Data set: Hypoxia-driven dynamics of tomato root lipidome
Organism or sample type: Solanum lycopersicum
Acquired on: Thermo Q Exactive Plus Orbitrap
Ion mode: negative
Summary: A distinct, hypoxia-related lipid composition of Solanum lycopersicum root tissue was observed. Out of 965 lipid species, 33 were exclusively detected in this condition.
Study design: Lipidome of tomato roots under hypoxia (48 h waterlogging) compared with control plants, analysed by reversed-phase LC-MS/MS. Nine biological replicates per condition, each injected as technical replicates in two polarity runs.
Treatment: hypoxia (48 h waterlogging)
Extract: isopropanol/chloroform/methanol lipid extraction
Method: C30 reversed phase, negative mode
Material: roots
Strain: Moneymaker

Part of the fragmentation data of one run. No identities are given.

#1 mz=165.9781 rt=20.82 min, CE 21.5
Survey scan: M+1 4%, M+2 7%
peak_list = [(57.9744, 1), (134.0058, 1), (165.9781, 100)]

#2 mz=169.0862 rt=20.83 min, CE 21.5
peak_list = [(69.0641, 100), (69.0684, 36), (71.0489, 6), (85.9864, 8), (97.0642, 18), (112.0467, 7), (125.0595, 15), (125.0959, 92), (169.0861, 39)]

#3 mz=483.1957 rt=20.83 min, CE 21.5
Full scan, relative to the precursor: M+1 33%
peak_list = [(100.9320, 23), (115.9193, 34), (158.9746, 100), (219.1134, 15), (220.1908, 12), (254.7944, 10)]

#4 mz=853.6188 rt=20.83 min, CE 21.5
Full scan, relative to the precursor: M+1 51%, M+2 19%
peak_list = [(71.0901, 70), (71.0947, 48), (71.0979, 41), (277.2169, 58), (489.6709, 26), (688.5289, 23), (771.6654, 30), (796.6970, 23), (851.5282, 24), (853.6124, 100)]

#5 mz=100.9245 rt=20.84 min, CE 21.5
peak_list = [(99.9243, 30), (100.9021, 1), (100.9246, 28), (100.9321, 100), (100.9661, 1)]

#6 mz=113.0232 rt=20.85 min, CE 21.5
peak_list = [(68.9942, 100)]

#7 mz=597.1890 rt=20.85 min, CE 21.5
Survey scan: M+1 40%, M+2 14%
peak_list = [(100.9322, 20), (112.9841, 13), (115.9195, 45), (158.9744, 100)]

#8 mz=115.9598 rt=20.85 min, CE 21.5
peak_list = [(70.0754, 14), (99.9243, 100), (115.9628, 5)]

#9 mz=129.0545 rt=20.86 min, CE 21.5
peak_list = [(51.0786, 10), (70.9459, 60), (70.9492, 19), (84.9373, 20), (84.9835, 15), (85.0279, 46), (90.0177, 11), (99.9244, 100), (100.9240, 14), (129.0543, 25)]

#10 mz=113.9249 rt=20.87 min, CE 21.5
peak_list = [(59.0487, 2), (68.9942, 41), (69.9976, 40), (97.9299, 13), (113.9249, 100)]

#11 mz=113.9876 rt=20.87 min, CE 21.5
peak_list = [(68.9942, 100), (69.9976, 84), (97.9298, 29), (113.9877, 16)]

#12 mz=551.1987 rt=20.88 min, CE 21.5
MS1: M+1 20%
peak_list = [(68.9942, 10), (112.9842, 100)]

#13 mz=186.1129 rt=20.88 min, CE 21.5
peak_list = [(75.0756, 3), (125.0959, 42), (139.8884, 4), (141.9032, 5), (142.8971, 17), (158.8920, 27), (186.1126, 100)]

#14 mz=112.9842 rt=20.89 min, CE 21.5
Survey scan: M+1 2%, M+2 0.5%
peak_list = [(68.9942, 100), (112.9842, 9)]

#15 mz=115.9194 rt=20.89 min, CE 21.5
peak_list = [(99.9243, 12), (115.9194, 100)]

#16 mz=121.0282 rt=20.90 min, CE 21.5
peak_list = [(70.0665, 9), (70.0707, 16), (100.0634, 3), (121.0282, 100)]

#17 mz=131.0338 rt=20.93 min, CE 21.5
peak_list = [(85.0644, 6), (87.0437, 26), (98.9380, 5), (99.9244, 29), (113.9249, 100), (131.0335, 15)]

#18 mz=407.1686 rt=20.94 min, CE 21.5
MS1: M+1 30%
peak_list = [(68.9941, 8), (71.0899, 21), (71.0943, 13), (71.0973, 7), (76.0670, 5), (112.9842, 100), (135.1244, 6)]

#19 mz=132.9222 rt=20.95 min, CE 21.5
peak_list = [(100.9322, 10), (115.9193, 100), (116.9198, 4), (132.9222, 17)]

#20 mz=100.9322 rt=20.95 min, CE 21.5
peak_list = [(99.9243, 27), (100.8983, 1), (100.9246, 26), (100.9322, 100), (100.9631, 1)]

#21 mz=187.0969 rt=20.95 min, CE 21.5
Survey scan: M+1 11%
peak_list = [(59.0122, 4), (99.9243, 4), (115.9195, 5), (116.9272, 3), (125.0959, 47), (142.8970, 14), (143.8977, 20), (158.8917, 23), (159.8926, 27), (187.0968, 100)]

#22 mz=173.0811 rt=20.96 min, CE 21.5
peak_list = [(59.0123, 8), (99.9243, 13), (111.0802, 63), (115.9191, 14), (116.9270, 12), (129.0549, 5), (129.0913, 5), (129.8779, 16), (156.8940, 5), (173.0809, 100)]

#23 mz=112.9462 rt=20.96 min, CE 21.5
peak_list = [(68.9942, 100)]

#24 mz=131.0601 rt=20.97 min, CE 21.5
peak_list = [(71.0883, 12), (71.0928, 9), (71.0962, 8), (85.0643, 11), (87.0437, 22), (99.9243, 26), (113.9249, 100), (131.0602, 67)]

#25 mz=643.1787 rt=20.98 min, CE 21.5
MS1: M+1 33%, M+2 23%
peak_list = [(100.9323, 17), (115.9194, 48), (158.9744, 100)]

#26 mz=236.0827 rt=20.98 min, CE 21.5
peak_list = [(91.9299, 23), (103.9189, 31), (112.9842, 8), (145.9296, 13), (162.8926, 10), (174.0088, 26), (176.0243, 92), (178.0402, 100), (203.9397, 16), (236.0826, 23)]

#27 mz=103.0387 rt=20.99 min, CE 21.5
peak_list = [(57.0331, 100), (59.0486, 24), (99.9242, 17), (100.9244, 33), (103.0386, 33)]

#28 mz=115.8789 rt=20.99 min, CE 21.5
peak_list = [(68.9057, 10), (68.9099, 41), (97.9299, 4), (99.9243, 100)]

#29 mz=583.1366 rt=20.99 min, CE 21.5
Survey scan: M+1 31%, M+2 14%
peak_list = [(68.9708, 12), (100.9320, 26), (115.9196, 74), (144.9224, 100), (274.2501, 12), (360.3688, 13)]

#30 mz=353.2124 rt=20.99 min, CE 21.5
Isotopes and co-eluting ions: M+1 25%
peak_list = [(70.9462, 13), (125.9764, 2), (144.9686, 2), (353.2124, 100)]

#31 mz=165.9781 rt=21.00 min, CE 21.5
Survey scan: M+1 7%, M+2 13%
peak_list = [(57.9744, 1), (70.0902, 5), (94.0109, 1), (134.0059, 1), (165.9781, 100)]

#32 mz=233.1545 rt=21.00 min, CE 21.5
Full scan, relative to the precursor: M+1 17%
peak_list = [(188.9415, 2), (200.9391, 1), (201.9394, 2), (233.1539, 100)]

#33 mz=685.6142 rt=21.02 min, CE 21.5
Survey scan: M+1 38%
peak_list = [(71.0890, 9), (71.0940, 8), (71.0972, 6), (269.2479, 6), (405.2404, 4), (685.6137, 100)]

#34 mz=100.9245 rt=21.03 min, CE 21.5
peak_list = [(83.9295, 2), (100.9246, 100)]

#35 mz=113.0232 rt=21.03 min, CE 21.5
peak_list = [(68.9943, 100)]

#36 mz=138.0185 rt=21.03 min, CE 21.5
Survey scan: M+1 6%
peak_list = [(68.8914, 46), (68.8956, 14), (94.0356, 2), (108.0204, 13), (138.0184, 100)]

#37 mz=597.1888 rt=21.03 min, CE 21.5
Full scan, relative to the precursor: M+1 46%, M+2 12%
peak_list = [(70.9125, 8), (70.9167, 5), (100.9322, 15), (112.9842, 10), (115.9193, 48), (158.9744, 100)]

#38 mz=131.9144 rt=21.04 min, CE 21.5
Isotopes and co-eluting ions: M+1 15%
peak_list = [(99.9244, 7), (100.9321, 6), (115.9194, 100)]

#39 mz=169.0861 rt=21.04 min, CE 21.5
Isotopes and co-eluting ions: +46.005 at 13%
peak_list = [(71.0485, 12), (97.0644, 13), (125.0595, 14), (125.0958, 100), (169.0859, 67)]

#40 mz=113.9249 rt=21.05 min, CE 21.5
peak_list = [(59.0487, 2), (68.9943, 51), (69.9976, 47), (97.9299, 13), (113.9249, 100)]

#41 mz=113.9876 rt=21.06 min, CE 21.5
peak_list = [(68.9943, 100), (69.9976, 81), (97.9298, 23), (113.9876, 17)]

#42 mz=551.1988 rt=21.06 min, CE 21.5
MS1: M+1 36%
peak_list = [(68.9942, 12), (112.9842, 100)]

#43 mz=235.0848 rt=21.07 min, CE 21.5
peak_list = [(90.9319, 50), (102.9320, 23), (103.9186, 21), (106.9269, 29), (128.9841, 23), (145.0156, 100), (146.9585, 67), (159.8837, 21), (173.0109, 27), (202.9390, 46)]

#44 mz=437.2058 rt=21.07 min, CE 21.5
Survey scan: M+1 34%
peak_list = [(68.9942, 6), (112.9842, 100)]

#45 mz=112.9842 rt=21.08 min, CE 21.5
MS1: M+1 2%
peak_list = [(68.9942, 100), (112.9842, 9)]

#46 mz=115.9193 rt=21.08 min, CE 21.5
peak_list = [(99.9243, 12), (115.9194, 100)]

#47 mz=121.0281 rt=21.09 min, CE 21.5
peak_list = [(70.0672, 18), (70.0713, 9), (94.0284, 5), (121.0282, 100)]

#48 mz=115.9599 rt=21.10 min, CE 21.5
peak_list = [(99.9243, 100)]

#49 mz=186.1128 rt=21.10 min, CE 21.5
peak_list = [(69.9645, 29), (115.9196, 4), (125.0958, 63), (139.8875, 5), (141.9047, 6), (142.0944, 5), (142.8974, 18), (158.8918, 30), (186.1127, 100)]

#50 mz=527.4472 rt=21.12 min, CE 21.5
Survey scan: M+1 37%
peak_list = [(167.0567, 1), (219.2051, 2), (264.1028, 1), (422.7604, 1), (489.5316, 1), (527.4475, 100)]

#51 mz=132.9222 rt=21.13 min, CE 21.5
peak_list = [(100.9321, 10), (115.9193, 100), (116.9193, 5), (132.9221, 19)]

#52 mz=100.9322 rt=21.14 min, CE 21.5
peak_list = [(70.4586, 1), (100.9321, 100)]

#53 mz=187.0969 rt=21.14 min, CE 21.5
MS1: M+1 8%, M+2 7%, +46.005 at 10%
peak_list = [(59.0124, 3), (89.9202, 2), (99.9245, 2), (100.9321, 3), (125.0959, 51), (142.8970, 20), (143.8979, 25), (158.8921, 24), (159.8929, 38), (187.0969, 100)]

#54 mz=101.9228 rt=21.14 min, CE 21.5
peak_list = [(99.9243, 94), (101.9227, 100)]

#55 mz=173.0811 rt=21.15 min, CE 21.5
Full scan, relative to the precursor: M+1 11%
peak_list = [(59.0123, 6), (99.9239, 8), (111.0802, 52), (115.9193, 11), (116.9272, 8), (125.9278, 4), (129.0912, 8), (129.8780, 14), (154.9461, 4), (173.0810, 100)]

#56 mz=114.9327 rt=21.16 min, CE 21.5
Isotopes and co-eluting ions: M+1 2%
peak_list = [(68.9943, 14), (97.9298, 11), (99.9244, 63), (114.9328, 100)]

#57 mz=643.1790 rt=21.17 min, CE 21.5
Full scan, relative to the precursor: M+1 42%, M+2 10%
peak_list = [(70.0666, 13), (70.0707, 7), (100.9321, 26), (115.9195, 53), (158.9745, 100)]

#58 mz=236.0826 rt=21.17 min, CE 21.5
peak_list = [(91.9298, 24), (103.9187, 15), (107.9250, 8), (146.9390, 7), (174.0084, 34), (176.0243, 61), (178.0401, 100), (203.9407, 18), (204.9397, 12), (236.0834, 18)]

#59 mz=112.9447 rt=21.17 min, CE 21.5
peak_list = [(68.9943, 100)]

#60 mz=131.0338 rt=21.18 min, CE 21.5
peak_list = [(85.0643, 9), (87.0437, 23), (98.9378, 8), (99.9244, 26), (113.9249, 100), (131.0335, 11)]

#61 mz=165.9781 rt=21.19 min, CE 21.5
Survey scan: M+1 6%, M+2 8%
peak_list = [(70.0913, 5), (98.0557, 1), (134.0063, 1), (165.9781, 100)]

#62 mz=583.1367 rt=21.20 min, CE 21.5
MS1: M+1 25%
peak_list = [(59.9954, 9), (71.0379, 58), (71.9293, 8), (100.9321, 36), (115.9193, 81), (144.9224, 100), (167.1510, 11), (563.0123, 11)]

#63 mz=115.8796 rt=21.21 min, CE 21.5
peak_list = [(71.0923, 5), (99.9243, 100), (115.8795, 6)]

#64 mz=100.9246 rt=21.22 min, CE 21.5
peak_list = [(83.9294, 2), (100.9247, 100)]

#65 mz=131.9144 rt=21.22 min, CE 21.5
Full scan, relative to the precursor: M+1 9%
peak_list = [(99.9243, 7), (100.9321, 7), (115.9194, 100)]

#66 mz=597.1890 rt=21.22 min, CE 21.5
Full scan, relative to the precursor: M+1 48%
peak_list = [(100.9322, 19), (112.9844, 15), (115.9194, 54), (158.9744, 100)]

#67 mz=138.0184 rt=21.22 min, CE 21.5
peak_list = [(51.0083, 2), (82.0567, 2), (94.0361, 3), (96.9588, 3), (108.0203, 13), (124.9516, 2), (134.1787, 2), (138.0184, 100)]

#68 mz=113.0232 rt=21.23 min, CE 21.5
peak_list = [(68.9942, 100)]

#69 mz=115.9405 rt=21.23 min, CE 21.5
peak_list = [(71.0874, 6), (71.0925, 4), (99.9243, 100)]

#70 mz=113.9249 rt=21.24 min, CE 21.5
peak_list = [(68.9943, 44), (69.9976, 42), (97.9299, 13), (113.9249, 100)]

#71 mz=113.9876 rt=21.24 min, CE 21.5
peak_list = [(68.9943, 100), (69.9976, 86), (97.9300, 30), (113.9876, 17)]

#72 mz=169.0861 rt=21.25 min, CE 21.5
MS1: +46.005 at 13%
peak_list = [(71.0486, 10), (90.9459, 7), (97.0648, 11), (125.0595, 11), (125.0958, 100), (141.0914, 7), (169.0858, 53)]

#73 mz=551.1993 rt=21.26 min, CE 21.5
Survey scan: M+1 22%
peak_list = [(68.9941, 9), (70.9461, 9), (70.9502, 4), (112.9843, 100)]

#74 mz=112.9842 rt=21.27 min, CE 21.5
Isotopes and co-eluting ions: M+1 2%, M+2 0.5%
peak_list = [(68.9942, 100), (112.9842, 10)]

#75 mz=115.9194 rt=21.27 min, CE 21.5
peak_list = [(99.9244, 12), (115.9194, 100)]

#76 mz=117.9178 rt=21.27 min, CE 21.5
peak_list = [(99.9244, 100), (100.9244, 15), (101.9228, 5), (117.9179, 39)]

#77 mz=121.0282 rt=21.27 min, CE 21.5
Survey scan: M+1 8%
peak_list = [(63.9527, 3), (94.0289, 4), (121.0282, 100)]

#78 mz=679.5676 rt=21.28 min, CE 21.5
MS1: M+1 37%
peak_list = [(101.0499, 1), (184.8134, 1), (205.1595, 3), (224.0435, 1), (251.9403, 1), (679.5673, 100)]

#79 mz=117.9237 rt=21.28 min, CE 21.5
peak_list = [(99.9244, 58), (100.9245, 9), (101.9227, 3), (117.9273, 100)]

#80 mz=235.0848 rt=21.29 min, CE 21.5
peak_list = [(89.9240, 17), (90.9320, 53), (102.9318, 43), (103.9187, 18), (128.9839, 32), (145.0161, 100), (146.9585, 50), (176.0254, 18), (178.0401, 24), (202.9391, 52)]

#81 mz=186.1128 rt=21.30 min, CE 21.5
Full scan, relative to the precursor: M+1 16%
peak_list = [(98.1175, 3), (115.0299, 4), (125.0958, 61), (141.9046, 4), (142.8973, 13), (158.8920, 23), (186.1128, 100)]

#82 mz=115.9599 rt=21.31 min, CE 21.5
peak_list = [(69.9171, 19), (99.9243, 100), (115.9605, 5)]

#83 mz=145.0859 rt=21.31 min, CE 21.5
peak_list = [(100.9322, 66), (101.0592, 4), (101.9323, 7), (115.9194, 100), (116.9194, 9), (116.9273, 5)]

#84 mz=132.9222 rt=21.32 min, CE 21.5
peak_list = [(100.9322, 9), (115.9194, 100), (132.9222, 19)]

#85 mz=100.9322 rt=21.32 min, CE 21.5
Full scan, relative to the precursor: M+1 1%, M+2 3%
peak_list = [(99.9244, 24), (100.9007, 1), (100.9246, 26), (100.9322, 100), (100.9665, 1)]

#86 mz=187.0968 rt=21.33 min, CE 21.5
peak_list = [(99.9244, 4), (115.9194, 2), (125.0959, 50), (126.0997, 4), (142.8974, 17), (143.0704, 3), (143.8977, 19), (158.8923, 21), (159.8929, 29), (187.0969, 100)]

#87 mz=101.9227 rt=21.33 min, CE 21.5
peak_list = [(99.9244, 100), (101.9227, 99)]

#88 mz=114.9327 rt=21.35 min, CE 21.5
peak_list = [(68.9943, 17), (97.9299, 11), (99.9244, 68), (114.9327, 100)]

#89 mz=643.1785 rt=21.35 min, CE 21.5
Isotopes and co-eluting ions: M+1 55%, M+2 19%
peak_list = [(100.9322, 13), (115.9194, 50), (158.9745, 100)]

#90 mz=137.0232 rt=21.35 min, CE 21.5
peak_list = [(88.0482, 6), (93.0331, 100), (108.0201, 8), (116.9270, 7), (137.0234, 83)]

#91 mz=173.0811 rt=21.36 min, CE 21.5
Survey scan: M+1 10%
peak_list = [(59.0123, 6), (65.0249, 4), (99.9243, 8), (111.0802, 49), (115.9194, 10), (116.9269, 10), (127.1116, 6), (129.0905, 4), (129.8786, 8), (173.0811, 100)]

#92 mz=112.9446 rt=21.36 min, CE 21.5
peak_list = [(68.9942, 100)]

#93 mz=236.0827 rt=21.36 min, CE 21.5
peak_list = [(91.9301, 23), (103.9188, 24), (107.9250, 9), (135.9926, 9), (174.0088, 21), (176.0243, 72), (178.0401, 100), (203.9407, 13), (204.9398, 13), (236.0838, 15)]

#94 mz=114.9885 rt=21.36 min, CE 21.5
peak_list = [(68.9942, 19), (97.9299, 14), (99.9243, 100)]

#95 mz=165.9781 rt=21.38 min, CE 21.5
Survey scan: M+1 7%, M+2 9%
peak_list = [(55.0555, 1), (134.0058, 1), (165.9781, 100)]

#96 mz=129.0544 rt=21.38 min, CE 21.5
peak_list = [(55.9916, 14), (84.9374, 26), (85.0280, 52), (99.9244, 100), (101.0224, 19), (129.0539, 16)]

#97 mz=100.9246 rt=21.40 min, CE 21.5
peak_list = [(99.9244, 27), (100.9247, 27), (100.9322, 100), (100.9669, 1)]

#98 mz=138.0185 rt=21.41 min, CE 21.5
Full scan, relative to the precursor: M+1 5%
peak_list = [(59.4182, 2), (70.5071, 13), (108.0203, 13), (112.2959, 2), (138.0185, 100)]

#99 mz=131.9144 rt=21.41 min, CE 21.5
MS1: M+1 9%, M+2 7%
peak_list = [(68.8909, 11), (99.9244, 7), (100.9321, 5), (115.9194, 100)]

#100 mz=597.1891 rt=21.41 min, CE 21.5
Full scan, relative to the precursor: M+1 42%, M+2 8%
peak_list = [(100.9322, 19), (112.9843, 13), (115.9194, 47), (158.9746, 100)]

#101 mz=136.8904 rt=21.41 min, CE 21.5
peak_list = [(93.0332, 21), (136.8905, 100)]

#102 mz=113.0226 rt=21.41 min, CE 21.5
peak_list = [(68.9942, 100)]

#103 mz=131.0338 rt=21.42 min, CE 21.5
peak_list = [(85.0642, 8), (87.0436, 26), (98.9376, 5), (99.9243, 23), (113.9249, 100), (131.0338, 14)]

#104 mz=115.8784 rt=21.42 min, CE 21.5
peak_list = [(70.9301, 12), (99.9243, 100), (115.8784, 7)]

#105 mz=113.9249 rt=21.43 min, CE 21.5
peak_list = [(68.9942, 54), (69.9976, 44), (97.9298, 12), (113.9249, 100)]

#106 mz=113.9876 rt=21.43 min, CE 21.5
peak_list = [(68.9943, 100), (69.9976, 90), (97.9299, 29), (113.9877, 21)]

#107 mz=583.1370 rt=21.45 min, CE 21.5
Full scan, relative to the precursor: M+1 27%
peak_list = [(71.0875, 31), (71.0925, 35), (71.0958, 21), (71.0991, 17), (98.9476, 20), (100.9323, 41), (115.9193, 93), (144.9223, 100), (455.7140, 14), (494.8026, 13)]

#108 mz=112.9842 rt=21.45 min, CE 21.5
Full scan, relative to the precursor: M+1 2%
peak_list = [(68.9942, 100), (112.9842, 9)]

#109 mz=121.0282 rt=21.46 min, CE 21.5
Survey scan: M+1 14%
peak_list = [(70.9476, 15), (70.9511, 3), (94.0283, 5), (106.8822, 3), (121.0282, 100)]

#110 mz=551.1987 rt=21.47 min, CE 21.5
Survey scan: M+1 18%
peak_list = [(68.9942, 9), (112.9842, 100)]

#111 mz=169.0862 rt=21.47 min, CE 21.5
peak_list = [(70.9506, 6), (71.0487, 12), (71.0857, 8), (71.0909, 19), (71.0945, 13), (97.0641, 15), (125.0595, 16), (125.0959, 100), (142.9164, 5), (169.0859, 45)]

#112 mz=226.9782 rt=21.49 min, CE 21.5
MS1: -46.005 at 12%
peak_list = [(68.9943, 7), (70.0667, 17), (112.9842, 100), (158.9747, 5), (209.1185, 4)]

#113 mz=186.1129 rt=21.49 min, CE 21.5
peak_list = [(62.0937, 3), (125.0958, 56), (142.8966, 15), (158.8921, 16), (174.9366, 3), (186.1128, 100)]

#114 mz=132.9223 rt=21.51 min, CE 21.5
peak_list = [(100.9322, 9), (115.9194, 100), (116.9195, 5), (132.9222, 19)]

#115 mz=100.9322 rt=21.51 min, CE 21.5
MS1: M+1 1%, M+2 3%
peak_list = [(99.9243, 28), (100.8965, 1), (100.9026, 1), (100.9246, 24), (100.9321, 100), (100.9653, 1)]

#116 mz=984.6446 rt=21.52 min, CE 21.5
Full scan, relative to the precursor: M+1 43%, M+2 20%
peak_list = [(100.9322, 16), (115.9193, 46), (158.9745, 100)]

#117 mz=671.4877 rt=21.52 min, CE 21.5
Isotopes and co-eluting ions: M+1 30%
peak_list = [(68.9943, 12), (112.9843, 100), (255.2336, 6), (391.2256, 9), (557.4992, 12)]

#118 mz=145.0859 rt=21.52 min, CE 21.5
peak_list = [(83.0486, 5), (99.9244, 7), (100.9322, 69), (101.9323, 8), (115.9194, 100), (116.9193, 12), (116.9272, 5)]
